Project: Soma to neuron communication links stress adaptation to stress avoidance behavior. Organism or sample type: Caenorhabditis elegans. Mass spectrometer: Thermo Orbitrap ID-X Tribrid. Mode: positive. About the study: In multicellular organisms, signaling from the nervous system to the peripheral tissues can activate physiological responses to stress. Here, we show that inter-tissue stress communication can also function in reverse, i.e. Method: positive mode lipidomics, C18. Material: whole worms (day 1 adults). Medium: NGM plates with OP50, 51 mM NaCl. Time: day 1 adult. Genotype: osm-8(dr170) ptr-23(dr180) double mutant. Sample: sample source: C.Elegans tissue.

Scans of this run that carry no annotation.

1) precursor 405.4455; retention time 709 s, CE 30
{"peaks": [[57.070,473],[69.070,558],[71.085,405],[83.085,422],[97.101,1000],[111.117,889],[276.856,322],[348.712,308],[375.284,338]]}

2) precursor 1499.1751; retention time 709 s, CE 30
{"peaks": [[184.073,1000],[746.570,52],[753.618,57]]}

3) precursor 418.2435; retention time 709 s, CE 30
{"peaks": [[68.357,1000],[72.811,901],[170.620,799],[187.766,943]]}

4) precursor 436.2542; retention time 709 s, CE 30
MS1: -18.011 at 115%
{"peaks": [[95.027,818],[110.021,648],[149.023,1000],[270.130,830]]}

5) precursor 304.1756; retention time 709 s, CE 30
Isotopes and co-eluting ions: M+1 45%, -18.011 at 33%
{"peaks": [[50.141,811],[72.673,926],[87.701,1000],[169.768,757],[229.442,922],[240.950,809]]}

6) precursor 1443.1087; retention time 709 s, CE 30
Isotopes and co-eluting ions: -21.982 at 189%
{"peaks": [[184.073,1000],[375.155,82],[508.015,87],[753.617,100],[1407.104,99],[1430.925,119]]}

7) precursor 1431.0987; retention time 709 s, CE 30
{"peaks": [[193.443,850],[263.985,834],[393.920,820],[475.298,1000]]}

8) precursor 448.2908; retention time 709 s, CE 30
{"peaks": [[61.023,938],[62.943,827],[74.973,826],[75.049,832],[82.990,1000],[86.952,771],[88.113,803],[97.037,834],[114.068,941],[168.980,781],[199.930,790],[224.125,960],[299.158,776],[317.071,884],[335.775,861],[377.734,815],[408.210,788],[432.271,775]]}

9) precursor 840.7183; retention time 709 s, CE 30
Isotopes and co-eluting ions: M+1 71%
{"peaks": [[165.808,219],[184.072,1000],[449.922,232],[832.995,240]]}

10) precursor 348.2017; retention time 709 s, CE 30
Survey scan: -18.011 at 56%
{"peaks": [[64.162,908],[128.162,964],[200.369,1000],[288.197,874]]}

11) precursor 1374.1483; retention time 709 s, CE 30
{"peaks": [[161.869,971],[177.939,955],[290.848,865],[442.478,990],[501.370,939],[935.790,1000]]}

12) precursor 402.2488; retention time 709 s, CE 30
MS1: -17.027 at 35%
{"peaks": [[55.477,867],[56.748,760],[59.211,831],[170.008,1000],[182.811,840],[234.362,902]]}

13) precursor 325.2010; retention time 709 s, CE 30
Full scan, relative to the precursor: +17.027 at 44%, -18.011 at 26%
{"peaks": [[62.089,868],[90.971,814],[103.983,1000],[195.704,987]]}

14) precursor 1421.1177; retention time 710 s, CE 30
{"peaks": [[184.072,1000],[382.351,594],[773.681,626],[898.209,652]]}

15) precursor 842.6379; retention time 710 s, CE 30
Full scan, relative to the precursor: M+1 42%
{"peaks": [[184.073,1000],[189.405,117],[244.013,124],[354.539,145],[657.860,129]]}

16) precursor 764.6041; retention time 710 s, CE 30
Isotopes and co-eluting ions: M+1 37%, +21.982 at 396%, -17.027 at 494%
{"peaks": [[86.096,79],[146.981,206],[184.073,1000],[185.077,44],[464.314,72],[511.385,74],[570.549,69],[592.529,135],[593.529,44],[623.503,46],[716.524,133]]}

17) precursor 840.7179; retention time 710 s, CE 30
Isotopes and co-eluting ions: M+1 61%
{"peaks": [[93.015,165],[183.009,191],[184.073,1000],[344.888,177]]}

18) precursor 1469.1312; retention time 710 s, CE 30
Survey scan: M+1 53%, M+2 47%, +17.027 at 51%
{"peaks": [[184.073,1000],[347.013,60],[721.154,62],[753.622,82]]}

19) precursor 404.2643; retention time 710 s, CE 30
{"peaks": [[102.051,976],[121.781,876],[132.859,943],[150.257,947],[316.259,1000]]}

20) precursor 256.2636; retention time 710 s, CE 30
{"peaks": [[82.867,175],[256.263,1000]]}

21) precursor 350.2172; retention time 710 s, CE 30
{"peaks": [[50.096,974],[54.604,841],[68.427,981],[116.296,838],[176.025,879],[304.210,1000]]}

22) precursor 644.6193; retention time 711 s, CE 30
{"peaks": [[89.060,1000],[104.114,470],[133.086,656],[183.895,409],[429.790,409],[476.777,451]]}

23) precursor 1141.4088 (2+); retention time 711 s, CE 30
{"peaks": [[184.073,1000],[228.302,55],[393.929,51],[511.391,153],[586.353,50],[592.533,187],[716.522,123],[753.613,82],[775.587,270],[776.607,57],[1108.834,57],[2098.332,65]]}

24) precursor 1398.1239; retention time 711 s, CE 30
{"peaks": [[184.074,1000],[216.747,786],[641.177,992]]}

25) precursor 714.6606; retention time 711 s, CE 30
{"peaks": [[102.128,1000],[182.884,455],[185.139,427],[222.949,408]]}

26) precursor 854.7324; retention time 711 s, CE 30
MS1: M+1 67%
{"peaks": [[93.214,103],[184.073,1000],[293.854,96]]}

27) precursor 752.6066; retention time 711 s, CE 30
{"peaks": [[184.073,1000]]}

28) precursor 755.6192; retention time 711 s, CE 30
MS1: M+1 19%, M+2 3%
{"peaks": [[184.073,1000],[185.077,344],[186.078,240]]}

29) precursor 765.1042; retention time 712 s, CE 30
{"peaks": [[86.097,90],[146.981,213],[184.073,1000],[511.392,103],[570.550,72],[592.532,99],[593.532,61],[716.525,59]]}

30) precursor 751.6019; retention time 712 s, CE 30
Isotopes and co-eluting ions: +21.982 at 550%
{"peaks": [[184.073,1000]]}

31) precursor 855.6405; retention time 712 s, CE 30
{"peaks": [[91.054,190],[111.935,174],[146.982,602],[184.074,615],[411.741,187],[499.474,182],[673.519,1000],[775.595,237],[797.510,273]]}

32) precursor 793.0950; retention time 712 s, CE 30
{"peaks": [[86.096,154],[146.981,138],[162.956,90],[184.073,1000],[335.170,75],[587.822,76],[733.497,102],[750.420,80]]}

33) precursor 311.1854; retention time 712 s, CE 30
{"peaks": [[65.514,681],[69.070,910],[80.694,1000],[83.717,710],[86.055,771],[109.102,772],[113.669,768],[255.356,712]]}

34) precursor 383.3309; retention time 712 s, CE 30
{"peaks": [[53.108,302],[62.626,241],[78.830,228],[124.008,221],[208.599,233],[253.669,249],[383.330,1000]]}

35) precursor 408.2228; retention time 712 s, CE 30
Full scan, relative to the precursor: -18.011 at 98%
{"peaks": [[52.549,849],[88.831,954],[101.392,893],[108.569,848],[111.938,886],[138.980,935],[175.291,1000],[194.636,812],[197.537,891],[200.943,884]]}

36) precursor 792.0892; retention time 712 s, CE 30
{"peaks": [[86.096,290],[114.838,80],[146.982,153],[162.956,498],[184.073,1000],[346.399,63],[365.071,63],[592.529,101],[647.501,118],[732.503,189]]}

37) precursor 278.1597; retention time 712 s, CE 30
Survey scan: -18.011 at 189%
{"peaks": [[115.075,287],[142.946,223],[149.024,1000],[272.695,272]]}

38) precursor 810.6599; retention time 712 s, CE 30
{"peaks": [[184.073,1000],[185.076,78]]}

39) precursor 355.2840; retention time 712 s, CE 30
{"peaks": [[50.498,753],[92.706,774],[200.251,858],[233.486,929],[247.212,1000]]}

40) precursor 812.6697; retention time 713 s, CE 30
{"peaks": [[184.073,1000],[185.076,224],[186.077,88]]}

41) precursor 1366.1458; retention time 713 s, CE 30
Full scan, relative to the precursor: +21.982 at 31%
{"peaks": [[184.074,1000],[473.806,310],[1024.181,391]]}

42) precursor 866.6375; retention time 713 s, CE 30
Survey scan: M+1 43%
{"peaks": [[184.073,1000],[808.581,68]]}

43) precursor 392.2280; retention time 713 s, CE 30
{"peaks": [[101.295,91],[149.023,1000],[150.027,435],[167.032,129],[181.700,86],[255.370,103]]}

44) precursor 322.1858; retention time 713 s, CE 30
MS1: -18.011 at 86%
{"peaks": [[54.074,1000],[144.121,912],[159.000,919],[262.952,872],[293.273,823]]}

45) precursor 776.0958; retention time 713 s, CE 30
{"peaks": [[86.096,217],[146.982,1000],[184.073,87],[474.297,41],[570.547,250],[571.550,96],[592.528,508],[593.532,204],[716.522,264],[717.525,136]]}

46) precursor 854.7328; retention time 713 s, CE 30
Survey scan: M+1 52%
{"peaks": [[146.982,287],[159.935,225],[184.074,1000],[438.473,214],[550.792,247],[673.514,428],[762.513,227]]}

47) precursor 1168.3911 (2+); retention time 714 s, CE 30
{"peaks": [[184.073,1000],[195.625,92],[570.550,146],[716.516,154],[775.596,354],[776.608,155]]}

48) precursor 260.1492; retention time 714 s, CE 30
{"peaks": [[57.226,1000],[129.329,950],[168.545,883],[203.934,995]]}

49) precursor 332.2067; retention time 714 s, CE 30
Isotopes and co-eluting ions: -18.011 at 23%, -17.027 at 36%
{"peaks": [[61.422,1000],[95.020,888],[113.968,865],[127.915,963],[178.592,830],[189.471,825],[264.662,837]]}

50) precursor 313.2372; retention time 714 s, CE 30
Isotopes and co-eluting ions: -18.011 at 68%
{"peaks": [[61.830,860],[64.250,856],[138.806,807],[139.328,861],[163.112,965],[214.338,831],[302.096,1000],[307.296,973]]}

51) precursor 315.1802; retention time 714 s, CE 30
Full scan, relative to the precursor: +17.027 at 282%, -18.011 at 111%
{"peaks": [[55.987,878],[110.069,837],[114.120,897],[117.704,1000]]}

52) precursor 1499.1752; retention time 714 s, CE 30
{"peaks": [[184.073,1000],[746.567,53],[753.614,55]]}

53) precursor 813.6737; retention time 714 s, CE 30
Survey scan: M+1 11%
{"peaks": [[86.097,42],[184.073,1000],[185.076,302],[186.078,178]]}

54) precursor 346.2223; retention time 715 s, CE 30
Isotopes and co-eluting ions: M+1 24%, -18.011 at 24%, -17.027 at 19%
{"peaks": [[57.266,717],[71.036,816],[81.125,833],[83.680,975],[91.348,763],[93.583,936],[100.523,826],[106.522,1000],[116.672,841],[171.235,852]]}

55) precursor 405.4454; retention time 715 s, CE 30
{"peaks": [[75.440,1000],[174.392,964],[200.244,788],[206.519,987],[296.210,959],[371.985,987]]}

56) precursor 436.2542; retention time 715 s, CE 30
{"peaks": [[57.322,518],[64.355,631],[71.405,667],[149.023,1000],[178.063,515]]}

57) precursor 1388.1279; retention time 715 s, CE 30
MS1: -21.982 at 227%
{"peaks": [[162.944,890],[237.871,945],[259.726,943],[302.601,1000]]}

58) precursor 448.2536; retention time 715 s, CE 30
{"peaks": [[65.284,885],[127.072,1000],[203.944,952],[330.003,945]]}

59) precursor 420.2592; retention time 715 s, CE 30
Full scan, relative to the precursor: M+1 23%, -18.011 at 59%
{"peaks": [[52.720,917],[126.854,858],[165.608,1000],[183.986,996],[186.088,875],[286.578,874]]}

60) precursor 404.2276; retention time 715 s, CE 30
{"peaks": [[65.794,782],[76.145,825],[375.795,1000]]}

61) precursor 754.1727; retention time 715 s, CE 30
{"peaks": [[184.073,1000],[185.077,44]]}

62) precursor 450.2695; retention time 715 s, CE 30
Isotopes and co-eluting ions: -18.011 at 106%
{"peaks": [[52.061,814],[74.099,791],[88.112,1000],[123.081,901],[243.095,922]]}

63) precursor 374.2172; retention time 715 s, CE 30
{"peaks": [[53.278,895],[68.285,909],[189.906,1000],[307.131,962]]}

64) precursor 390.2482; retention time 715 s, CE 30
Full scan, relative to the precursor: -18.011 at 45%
{"peaks": [[57.070,156],[64.087,136],[80.051,114],[149.023,1000],[167.035,164],[373.868,114]]}

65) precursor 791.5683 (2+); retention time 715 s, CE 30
{"peaks": [[162.956,145],[184.073,1000],[352.685,61],[386.939,69],[452.180,68],[511.393,78],[553.228,62],[775.598,81],[1149.701,68]]}

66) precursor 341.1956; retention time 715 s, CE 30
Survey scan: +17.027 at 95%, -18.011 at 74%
{"peaks": [[60.152,769],[86.352,1000],[177.259,824]]}

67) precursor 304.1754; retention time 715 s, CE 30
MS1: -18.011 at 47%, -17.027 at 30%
{"peaks": [[52.572,871],[52.686,1000],[53.295,860],[65.096,1000]]}

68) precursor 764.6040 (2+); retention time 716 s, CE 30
{"peaks": [[184.073,1000],[228.653,127],[344.535,107],[375.463,122],[383.662,124],[475.753,122],[509.248,149],[592.529,225],[716.516,176],[775.592,175]]}

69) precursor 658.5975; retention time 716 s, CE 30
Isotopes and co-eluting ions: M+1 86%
{"peaks": [[89.060,644],[133.086,1000],[177.113,417],[377.037,266],[523.206,317]]}

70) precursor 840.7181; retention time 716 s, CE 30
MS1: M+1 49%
{"peaks": [[136.068,270],[184.074,1000],[317.520,362],[662.868,276]]}

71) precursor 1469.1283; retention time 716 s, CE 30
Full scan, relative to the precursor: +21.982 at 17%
{"peaks": [[184.073,1000],[753.612,133]]}

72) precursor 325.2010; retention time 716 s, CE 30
{"peaks": [[51.671,1000],[64.109,968],[133.710,902],[161.134,918],[174.944,848]]}

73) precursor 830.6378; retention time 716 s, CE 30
{"peaks": [[146.981,529],[184.073,756],[341.306,73],[575.507,58],[625.520,100],[647.501,1000],[648.508,151],[771.494,311],[772.105,43]]}

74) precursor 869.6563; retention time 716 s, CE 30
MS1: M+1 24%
{"peaks": [[184.073,1000],[185.077,113],[811.607,75]]}
